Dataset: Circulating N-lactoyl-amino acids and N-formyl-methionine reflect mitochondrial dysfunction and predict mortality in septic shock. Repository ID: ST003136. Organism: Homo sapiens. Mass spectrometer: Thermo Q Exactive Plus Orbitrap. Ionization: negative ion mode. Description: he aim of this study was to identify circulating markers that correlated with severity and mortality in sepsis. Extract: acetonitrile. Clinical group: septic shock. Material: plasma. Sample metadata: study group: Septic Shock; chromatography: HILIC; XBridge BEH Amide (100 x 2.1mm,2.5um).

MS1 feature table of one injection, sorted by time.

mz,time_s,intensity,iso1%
110.036,118,3.2e4,-
604.326,118,3.2e4,-
391.286,119,7.3e5,27
78.595,119,3.4e5,-
179.035,119,3.0e5,13
435.163,119,2.1e5,25
438.177,119,1.8e5,29
88.292,119,1.5e5,-
729.310,119,1.3e5,38
160.040,119,1.2e5,-
78.706,119,1.2e5,-
354.182,119,9.1e4,-
453.086,119,8.9e4,-
78.594,119,8.4e4,-
491.189,119,8.0e4,-
127.076,119,7.9e4,-
209.014,119,6.5e4,-
76.970,119,6.5e4,-
143.035,119,6.0e4,-
147.045,119,5.5e4,-
582.341,119,5.2e4,-
277.093,119,4.9e4,-
515.214,119,4.5e4,-
581.240,119,4.4e4,-
434.291,119,4.4e4,-
186.077,119,4.3e4,-
849.496,119,4.2e4,-
354.193,119,4.1e4,-
96.970,119,4.0e4,-
481.073,119,3.5e4,-
584.357,119,3.2e4,-
163.113,119,3.2e4,-
165.056,120,7.6e5,10
159.103,120,6.9e5,9
106.041,120,4.4e5,-
242.176,120,3.3e5,16
221.067,120,2.2e5,-
109.041,120,2.2e5,-
227.129,120,1.1e5,-
200.129,120,1.1e5,-
129.030,120,1.1e5,-
120.057,120,8.1e4,-
171.056,120,6.4e4,-
469.208,120,6.3e4,-
647.428,120,6.2e4,-
163.051,120,5.2e4,-
874.507,120,4.9e4,-
610.372,120,4.5e4,-
215.092,120,4.3e4,-
673.990,120,4.2e4,-
136.052,120,4.1e4,-
452.310,120,3.9e4,-
130.041,120,3.9e4,-
171.066,120,3.4e4,-
75.009,121,1.9e5,-
455.068,121,1.7e5,-
457.066,121,1.6e5,-
145.041,121,5.8e4,-
102.020,121,4.5e4,-
566.365,121,4.0e4,-
122.976,121,3.9e4,-
151.040,123,1.7e5,-
222.765,123,1.6e5,-
224.763,123,1.1e5,-
240.972,123,6.8e4,-
220.767,123,6.6e4,-
353.235,123,6.5e4,-
287.612,123,6.0e4,-
242.969,123,4.9e4,-
353.203,123,4.6e4,-
243.765,124,1.1e5,-
301.683,124,9.2e4,-
353.381,124,9.0e4,-
178.847,124,7.9e4,-
167.851,124,6.8e4,-
433.386,124,6.6e4,-
241.767,124,5.4e4,-
177.122,124,5.3e4,-
373.607,125,2.0e5,-
435.386,125,7.3e4,-
379.600,125,7.1e4,-
433.112,126,4.0e5,-
353.179,126,3.5e5,-
435.110,126,3.0e5,-
115.003,126,2.9e5,-
196.801,126,1.5e5,-
378.728,126,1.1e5,-
281.776,126,6.6e4,-
553.051,126,5.9e4,-
578.256,126,5.8e4,-
279.777,126,5.8e4,-
300.683,126,4.2e4,-
680.155,126,3.9e4,-
248.768,126,3.7e4,-
250.766,126,3.6e4,-
268.930,127,6.0e5,-
435.116,127,3.9e5,-
602.262,127,2.6e5,31
272.824,127,2.5e5,-
435.125,127,2.0e5,-
